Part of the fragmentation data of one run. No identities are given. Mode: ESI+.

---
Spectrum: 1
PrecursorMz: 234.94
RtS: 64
peak_mz: [47.79, 68.61, 87.48, 88.07, 92.12, 107.96, 109.66, 112.92, 120.95, 142.98, 143.94, 147.06, 160.90, 163.00, 166.93, 168.62, 168.92, 172.94, 180.92, 181.13, 182.90, 184.93, 184.96, 189.20, 193.94, 195.82, 198.92, 199.91, 200.92, 201.92, 207.50, 209.92, 213.94, 216.93, 219.12, 234.95]
relInt: [15, 14, 14, 15, 16, 19, 14, 14, 14, 15, 19, 16, 26, 14, 15, 14, 15, 14, 27, 15, 18, 17, 15, 19, 16, 20, 100, 28, 44, 15, 17, 16, 14, 54, 21, 80]

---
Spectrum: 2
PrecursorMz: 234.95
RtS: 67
peak_mz: [49.54, 60.91, 103.26, 106.06, 116.97, 120.47, 130.93, 133.22, 134.68, 134.94, 137.49, 146.91, 152.95, 157.92, 159.15, 164.92, 166.42, 171.22, 173.92, 178.91, 182.91, 182.94, 182.98, 183.44, 184.94, 185.45, 187.90, 191.94, 198.92, 199.92, 212.91, 216.93, 217.93, 218.93, 223.44, 234.94]
relInt: [12, 11, 15, 12, 12, 11, 14, 12, 14, 12, 13, 14, 18, 12, 12, 11, 12, 11, 11, 11, 17, 12, 12, 13, 13, 12, 11, 11, 55, 15, 11, 82, 11, 25, 11, 100]

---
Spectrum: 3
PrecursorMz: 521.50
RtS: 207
peak_mz: [266.18, 268.31, 271.92, 272.40, 298.95, 302.41, 316.09, 322.87, 356.04, 360.96, 365.06, 367.97, 371.37, 397.17, 397.82, 418.31, 420.84, 438.11, 442.48, 443.83, 448.84, 451.47, 454.78, 455.00, 456.07, 456.78, 458.79, 470.80, 472.76, 480.48, 480.99, 498.48, 501.20, 503.78, 507.49, 516.49]
relInt: [25, 19, 20, 17, 20, 19, 17, 19, 19, 19, 18, 20, 21, 17, 17, 17, 22, 20, 26, 18, 29, 42, 17, 17, 19, 18, 22, 21, 25, 36, 18, 36, 19, 22, 100, 21]

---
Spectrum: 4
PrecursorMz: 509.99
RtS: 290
peak_mz: [85.31, 146.24, 175.92, 201.08, 204.58, 205.81, 242.09, 288.32, 299.90, 327.17, 328.18, 335.95, 339.21, 340.21, 341.22, 342.93, 345.18, 346.19, 350.05, 351.90, 357.22, 358.24, 362.81, 363.20, 364.20, 370.87, 376.17, 381.21, 386.05, 388.88, 396.12, 404.37, 406.00, 406.88, 473.78, 489.46]
relInt: [15, 20, 15, 16, 21, 16, 17, 16, 16, 40, 29, 20, 27, 27, 16, 18, 82, 19, 18, 16, 30, 27, 18, 100, 29, 27, 17, 30, 17, 31, 15, 21, 16, 20, 17, 16]

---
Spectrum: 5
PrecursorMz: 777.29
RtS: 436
peak_mz: [46.14, 239.98, 268.97, 344.99, 352.75, 370.03, 405.00, 406.00, 411.08, 421.03, 422.03, 423.04, 426.01, 440.05, 457.07, 462.71, 463.08, 464.08, 465.08, 471.78, 471.83, 479.78, 495.16, 509.12, 515.07, 516.07, 519.14, 542.78, 549.92, 577.14, 647.17, 647.69, 672.71, 681.82, 694.68, 736.01]
relInt: [18, 13, 13, 13, 13, 11, 23, 14, 16, 100, 62, 14, 11, 18, 13, 12, 55, 20, 25, 15, 12, 12, 12, 13, 30, 11, 16, 11, 15, 13, 14, 11, 14, 13, 15, 11]

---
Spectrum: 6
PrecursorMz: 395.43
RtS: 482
peak_mz: [74.00, 98.33, 107.08, 123.08, 146.33, 155.71, 160.24, 172.93, 173.01, 185.02, 215.12, 216.88, 227.24, 228.24, 263.69, 281.16, 283.07, 293.90, 297.11, 298.82, 311.87, 330.34, 338.88, 340.21, 349.40, 354.89, 359.90, 360.85, 373.22, 386.86, 392.47, 393.21, 393.27, 395.25, 395.43, 395.59]
relInt: [15, 16, 13, 13, 10, 12, 16, 11, 13, 10, 13, 10, 11, 12, 11, 13, 11, 15, 12, 11, 12, 14, 11, 10, 12, 10, 10, 10, 9, 10, 12, 14, 10, 17, 100, 14]

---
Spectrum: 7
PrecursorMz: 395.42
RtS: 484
peak_mz: [194.91, 198.94, 204.92, 220.50, 230.95, 264.85, 275.38, 290.90, 294.85, 295.92, 298.91, 307.13, 311.17, 318.88, 324.23, 324.43, 329.69, 330.85, 331.03, 334.37, 334.97, 339.22, 340.23, 354.88, 359.86, 359.89, 361.87, 367.19, 367.24, 373.12, 377.29, 377.90, 379.91, 393.20, 395.43, 395.49]
relInt: [15, 7, 12, 9, 11, 8, 10, 10, 14, 14, 8, 9, 7, 11, 13, 10, 10, 15, 10, 16, 13, 14, 14, 11, 14, 11, 8, 12, 9, 8, 10, 12, 12, 11, 100, 13]

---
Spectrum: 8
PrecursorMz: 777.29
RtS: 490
peak_mz: [153.07, 184.07, 270.22, 288.18, 288.91, 292.21, 339.20, 344.99, 377.97, 405.00, 406.00, 412.08, 420.96, 421.03, 422.03, 423.03, 424.89, 429.46, 431.12, 439.04, 457.04, 463.08, 464.03, 464.08, 487.01, 516.07, 517.08, 526.82, 527.23, 528.82, 545.07, 552.29, 554.52, 560.75, 636.77, 696.65]
relInt: [16, 18, 12, 15, 12, 14, 18, 13, 14, 21, 14, 13, 18, 100, 18, 22, 14, 16, 14, 12, 16, 34, 13, 16, 12, 14, 17, 13, 14, 17, 15, 14, 16, 18, 16, 19]

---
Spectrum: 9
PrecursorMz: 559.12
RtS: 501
peak_mz: [93.71, 158.96, 194.54, 212.04, 222.42, 227.04, 235.02, 243.12, 263.07, 265.86, 274.89, 281.64, 288.91, 301.21, 302.20, 303.20, 382.76, 408.13, 424.97, 426.82, 463.10, 464.79, 475.30, 488.94, 501.77, 504.65, 505.33, 513.11, 521.17, 527.30, 532.17, 540.64, 543.01, 547.71, 559.06, 559.12]
relInt: [6, 7, 7, 7, 7, 7, 7, 9, 9, 10, 7, 7, 19, 7, 8, 8, 9, 8, 9, 12, 9, 9, 7, 10, 8, 7, 7, 9, 8, 7, 7, 7, 7, 8, 9, 100]

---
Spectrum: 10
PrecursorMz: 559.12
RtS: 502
peak_mz: [57.61, 139.14, 140.42, 218.08, 240.92, 288.92, 289.92, 308.90, 310.91, 321.46, 323.54, 338.58, 341.78, 354.86, 360.06, 372.82, 377.47, 380.83, 383.83, 395.48, 398.87, 400.82, 418.78, 421.03, 442.98, 446.78, 451.48, 482.82, 484.79, 489.23, 493.22, 542.76, 546.01, 559.12, 559.17, 559.39]
relInt: [10, 10, 11, 10, 13, 15, 12, 10, 10, 11, 10, 15, 13, 10, 9, 13, 11, 9, 9, 12, 13, 11, 10, 10, 10, 11, 9, 11, 13, 12, 11, 11, 10, 100, 10, 10]

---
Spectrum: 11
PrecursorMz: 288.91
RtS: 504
peak_mz: [63.71, 92.38, 97.96, 113.43, 118.74, 134.94, 166.86, 186.20, 186.56, 187.05, 197.40, 200.05, 200.92, 200.97, 222.90, 223.91, 224.14, 227.05, 228.92, 232.29, 236.32, 241.03, 244.21, 250.90, 251.40, 259.52, 260.14, 270.27, 279.01, 286.18, 287.18, 289.17, 289.20]
relInt: [18, 37, 28, 29, 28, 46, 26, 28, 16, 30, 32, 29, 16, 28, 33, 35, 40, 36, 30, 28, 41, 69, 35, 31, 30, 32, 40, 37, 39, 100, 62, 35, 99]

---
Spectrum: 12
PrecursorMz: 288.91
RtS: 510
peak_mz: [97.99, 107.08, 109.10, 110.89, 120.51, 120.69, 163.06, 169.02, 175.05, 183.07, 184.52, 186.05, 188.06, 189.09, 193.78, 194.83, 220.89, 222.91, 224.54, 224.91, 227.08, 230.14, 237.12, 239.94, 249.01, 255.16, 258.86, 263.52, 272.34, 273.15, 281.02, 286.18, 287.14, 287.17, 288.75, 289.19]
relInt: [54, 36, 46, 50, 36, 39, 36, 41, 29, 44, 46, 43, 40, 37, 38, 30, 38, 31, 62, 48, 39, 68, 38, 61, 32, 35, 62, 37, 32, 45, 66, 57, 100, 50, 32, 60]

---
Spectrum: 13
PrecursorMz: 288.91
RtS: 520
peak_mz: [57.36, 85.44, 90.75, 100.86, 102.83, 140.80, 161.71, 162.05, 173.07, 174.30, 175.06, 176.90, 183.09, 186.05, 200.93, 209.93, 217.85, 219.06, 220.93, 222.90, 224.91, 231.40, 251.12, 252.54, 260.13, 286.18, 287.14, 287.17, 289.11, 289.19, 289.30]
relInt: [61, 53, 42, 42, 53, 40, 54, 47, 31, 65, 45, 43, 39, 52, 64, 20, 49, 62, 52, 60, 49, 45, 47, 50, 51, 61, 58, 100, 35, 80, 42]

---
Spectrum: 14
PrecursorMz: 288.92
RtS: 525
peak_mz: [88.41, 90.03, 101.52, 125.94, 153.84, 167.02, 174.33, 187.05, 189.81, 194.81, 194.90, 197.13, 200.93, 201.06, 219.93, 222.90, 223.90, 224.90, 237.10, 241.92, 243.87, 245.22, 249.91, 251.13, 252.91, 260.10, 273.13, 274.11, 286.18, 287.12, 287.18, 287.21, 289.14, 289.20]
relInt: [36, 23, 30, 25, 34, 25, 18, 32, 42, 27, 50, 28, 42, 44, 27, 25, 29, 55, 25, 37, 35, 25, 32, 28, 23, 23, 18, 27, 36, 48, 32, 37, 35, 100]

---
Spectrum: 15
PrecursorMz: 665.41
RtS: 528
peak_mz: [184.07, 210.10, 246.67, 305.25, 385.25, 387.84, 394.86, 396.21, 408.61, 409.18, 429.26, 453.79, 459.12, 468.29, 469.34, 477.30, 477.35, 482.39, 490.29, 490.81, 491.32, 502.87, 505.34, 522.84, 524.10, 525.76, 534.24, 539.08, 568.70, 580.70, 593.42, 607.29, 607.50, 662.96, 665.25, 665.41]
relInt: [13, 13, 12, 11, 10, 10, 11, 11, 10, 12, 11, 10, 12, 11, 12, 11, 12, 11, 13, 11, 10, 10, 22, 11, 12, 15, 12, 13, 13, 12, 10, 11, 12, 15, 15, 100]

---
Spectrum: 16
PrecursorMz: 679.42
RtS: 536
peak_mz: [158.96, 173.07, 185.04, 207.03, 239.09, 272.93, 296.32, 322.21, 336.83, 340.02, 350.88, 399.21, 411.27, 423.19, 424.21, 437.17, 441.19, 452.79, 483.74, 490.30, 491.31, 493.34, 499.81, 500.09, 505.34, 506.35, 514.66, 516.80, 521.30, 574.78, 642.74, 646.34, 659.07, 677.39, 679.42, 679.69]
relInt: [7, 5, 5, 4, 4, 4, 6, 6, 6, 6, 6, 4, 4, 9, 5, 5, 5, 5, 5, 6, 15, 4, 8, 7, 8, 6, 6, 5, 5, 5, 6, 6, 7, 11, 100, 6]

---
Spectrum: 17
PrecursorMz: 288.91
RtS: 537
peak_mz: [94.31, 137.85, 139.33, 140.96, 163.14, 181.18, 196.98, 199.06, 201.92, 207.05, 211.11, 219.08, 219.92, 220.93, 222.90, 222.99, 267.16, 270.28, 286.17, 287.18, 289.16, 289.19]
relInt: [42, 19, 16, 24, 31, 11, 28, 34, 30, 20, 17, 26, 22, 28, 54, 15, 26, 20, 61, 55, 23, 100]

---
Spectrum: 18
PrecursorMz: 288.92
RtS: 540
peak_mz: [60.94, 90.97, 120.08, 127.13, 128.24, 173.24, 200.93, 202.92, 202.95, 207.20, 216.19, 218.92, 219.09, 228.14, 231.60, 238.95, 240.92, 247.27, 247.63, 264.21, 271.12, 286.17, 287.00, 287.14, 287.18, 287.21, 289.15, 289.19]
relInt: [36, 24, 25, 27, 22, 23, 24, 33, 21, 38, 27, 28, 34, 33, 33, 29, 42, 51, 12, 30, 34, 36, 32, 21, 48, 13, 28, 100]

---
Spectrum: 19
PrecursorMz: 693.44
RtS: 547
peak_mz: [55.97, 133.08, 156.00, 158.96, 163.10, 211.08, 220.93, 226.95, 242.91, 288.92, 327.94, 398.86, 407.19, 418.88, 420.85, 424.71, 424.89, 437.20, 440.27, 501.13, 505.33, 513.79, 536.79, 537.76, 551.51, 559.90, 562.55, 564.76, 570.76, 589.30, 631.31, 663.93, 683.14, 691.29, 693.16, 693.44]
relInt: [7, 8, 6, 7, 6, 8, 7, 7, 6, 18, 7, 5, 8, 6, 6, 9, 7, 12, 6, 6, 6, 10, 6, 6, 9, 7, 6, 7, 7, 7, 7, 7, 6, 8, 6, 100]

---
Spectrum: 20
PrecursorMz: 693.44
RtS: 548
peak_mz: [117.09, 174.02, 184.88, 217.09, 226.95, 288.92, 295.10, 298.28, 334.88, 349.90, 365.10, 370.86, 416.88, 424.89, 434.97, 437.21, 445.29, 505.34, 506.33, 507.37, 540.77, 551.50, 560.76, 563.72, 566.39, 575.50, 579.52, 589.95, 604.67, 605.65, 631.34, 680.99, 683.82, 691.61, 691.93, 693.44]
relInt: [13, 13, 13, 12, 12, 17, 12, 16, 12, 13, 15, 11, 18, 13, 12, 18, 14, 12, 18, 13, 29, 11, 12, 14, 14, 14, 11, 13, 13, 13, 15, 12, 12, 14, 17, 100]

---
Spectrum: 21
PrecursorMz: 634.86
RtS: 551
peak_mz: [119.82, 134.09, 143.62, 149.88, 158.96, 176.96, 220.92, 226.60, 226.94, 227.95, 243.05, 256.90, 283.14, 294.94, 297.26, 356.89, 362.92, 420.27, 431.18, 450.96, 453.38, 462.80, 476.83, 505.70, 510.45, 528.79, 533.81, 540.80, 545.76, 569.55, 575.61, 586.85, 588.79, 632.48, 632.58, 633.13]
relInt: [11, 14, 11, 13, 14, 13, 11, 11, 100, 12, 14, 11, 11, 13, 10, 9, 10, 10, 11, 10, 12, 9, 9, 12, 14, 11, 9, 9, 12, 9, 10, 11, 9, 9, 14, 11]

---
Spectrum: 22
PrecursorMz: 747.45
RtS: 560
peak_mz: [118.59, 195.00, 200.95, 226.94, 240.35, 279.15, 302.20, 362.90, 376.16, 406.95, 416.60, 417.35, 449.29, 478.80, 496.85, 499.82, 521.80, 551.78, 554.29, 564.75, 578.55, 595.21, 603.56, 615.89, 616.26, 616.52, 617.05, 618.74, 629.20, 630.29, 641.70, 687.97, 730.46, 745.42, 745.49, 747.45]
relInt: [7, 11, 8, 7, 6, 7, 6, 7, 7, 6, 6, 6, 9, 6, 7, 6, 9, 7, 8, 7, 9, 7, 6, 6, 7, 6, 7, 7, 6, 6, 6, 6, 6, 7, 6, 100]

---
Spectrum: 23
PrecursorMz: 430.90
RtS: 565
peak_mz: [90.97, 97.61, 116.62, 158.96, 199.27, 226.95, 227.14, 231.00, 278.89, 300.88, 301.89, 322.86, 325.33, 383.26, 384.22, 387.22, 405.16, 428.29, 429.28, 429.32, 431.25, 431.29]
relInt: [15, 14, 9, 100, 12, 28, 14, 15, 13, 29, 14, 12, 5, 10, 14, 15, 10, 14, 11, 29, 13, 14]

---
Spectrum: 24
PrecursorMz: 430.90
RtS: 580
peak_mz: [58.20, 89.82, 89.84, 90.97, 99.96, 102.76, 103.22, 118.97, 129.99, 143.10, 158.96, 159.97, 161.02, 221.04, 226.58, 226.94, 227.27, 227.94, 231.08, 243.07, 244.07, 265.99, 316.85, 322.85, 347.02, 385.17, 429.31, 430.60, 431.14, 431.26]
relInt: [9, 12, 12, 17, 14, 5, 9, 9, 11, 10, 100, 15, 9, 9, 6, 11, 8, 9, 11, 8, 10, 7, 10, 8, 10, 10, 18, 4, 10, 6]

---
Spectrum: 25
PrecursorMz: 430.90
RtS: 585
peak_mz: [46.05, 52.32, 57.56, 76.90, 90.97, 133.24, 136.07, 158.96, 159.04, 159.96, 178.39, 204.31, 225.95, 226.94, 230.09, 234.87, 248.87, 250.21, 257.01, 265.22, 278.90, 294.24, 299.59, 300.88, 301.26, 311.28, 311.57, 322.86, 344.22, 362.84, 365.11, 370.26, 393.28, 413.82, 428.33, 429.30]
relInt: [8, 9, 11, 9, 8, 7, 8, 100, 5, 7, 8, 9, 9, 26, 8, 6, 6, 9, 8, 8, 6, 9, 6, 9, 12, 7, 12, 8, 7, 7, 10, 9, 6, 6, 10, 16]

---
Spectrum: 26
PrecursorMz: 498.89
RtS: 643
peak_mz: [50.59, 52.42, 59.17, 72.83, 76.52, 82.75, 88.24, 90.97, 92.68, 112.60, 120.95, 124.88, 136.68, 141.45, 141.86, 144.26, 151.03, 154.35, 156.14, 158.91, 158.96, 159.96, 162.60, 176.89, 194.43, 221.47, 226.94, 230.92, 253.88, 367.21, 482.12, 486.46, 496.31, 496.44, 496.82, 497.32]
relInt: [5, 5, 5, 4, 5, 6, 4, 6, 5, 4, 4, 4, 5, 5, 4, 6, 6, 4, 5, 5, 100, 5, 5, 7, 4, 5, 69, 4, 4, 6, 5, 5, 8, 5, 11, 4]

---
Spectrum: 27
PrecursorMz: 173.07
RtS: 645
peak_mz: [46.38, 52.28, 59.23, 59.92, 65.41, 78.82, 81.44, 84.09, 84.99, 94.06, 105.07, 106.25, 107.96, 110.39, 115.05, 116.05, 117.06, 125.11, 127.06, 128.06, 129.06, 130.07, 144.08, 145.07, 146.08, 147.08, 154.06, 155.06, 156.05, 157.08, 158.01, 158.09, 159.09, 160.10, 161.11, 173.11]
relInt: [17, 13, 14, 14, 13, 14, 18, 12, 14, 14, 12, 13, 14, 13, 15, 13, 15, 12, 17, 14, 12, 19, 15, 52, 29, 16, 12, 17, 14, 20, 18, 13, 94, 100, 16, 22]

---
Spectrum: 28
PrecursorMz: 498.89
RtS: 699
peak_mz: [45.86, 50.53, 64.15, 77.69, 90.98, 97.72, 103.18, 113.23, 119.01, 119.64, 126.86, 142.63, 157.50, 158.96, 159.97, 160.96, 162.01, 162.93, 184.88, 216.67, 226.81, 226.95, 227.22, 227.95, 229.08, 230.92, 298.90, 360.16, 366.89, 430.27, 456.39, 496.31, 496.34, 496.82, 497.34, 499.25]
relInt: [5, 5, 4, 5, 5, 5, 5, 5, 5, 5, 6, 5, 5, 100, 5, 4, 5, 5, 4, 5, 5, 100, 5, 7, 5, 9, 5, 5, 5, 4, 6, 8, 12, 5, 5, 5]

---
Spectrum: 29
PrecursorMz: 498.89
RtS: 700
peak_mz: [45.84, 47.07, 50.50, 51.36, 74.74, 86.52, 90.98, 102.17, 119.04, 155.14, 156.98, 158.79, 158.96, 159.96, 160.97, 169.84, 213.21, 217.10, 226.86, 226.95, 227.95, 228.96, 243.92, 246.90, 294.92, 298.91, 362.91, 366.89, 367.95, 492.94, 496.32, 496.46, 496.82, 497.22, 497.31, 497.35]
relInt: [6, 6, 6, 7, 6, 6, 10, 5, 6, 7, 6, 7, 96, 5, 8, 6, 7, 6, 6, 100, 6, 6, 6, 6, 6, 8, 6, 7, 6, 9, 15, 5, 12, 5, 6, 5]

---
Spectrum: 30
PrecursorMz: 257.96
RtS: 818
peak_mz: [47.69, 76.94, 83.96, 108.46, 114.92, 116.93, 124.51, 145.19, 146.48, 166.20, 167.04, 176.94, 178.22, 180.91, 181.90, 182.91, 184.91, 185.90, 186.93, 198.92, 199.91, 200.92, 201.92, 213.01, 216.93, 217.48, 218.93, 223.09, 231.44, 234.94, 235.93, 236.67, 236.94, 252.95, 253.94, 254.93]
relInt: [12, 13, 11, 10, 13, 13, 12, 14, 11, 11, 10, 11, 10, 12, 10, 11, 12, 12, 11, 100, 13, 73, 21, 12, 43, 10, 44, 11, 11, 50, 22, 13, 36, 15, 10, 12]

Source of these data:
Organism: Pseudomonas aeruginosa
Mass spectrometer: maXis
Study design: Crude extracts of Pseudomonas aeruginosa clinical isolates were profiled by LC-MS, with PAO1 reference strain runs and blanks included.
This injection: strain: clinical isolate; extract: crude extract; method: maXis
Title: Pseudomonas aeruginosa clinic isolates crude extraction Dataset
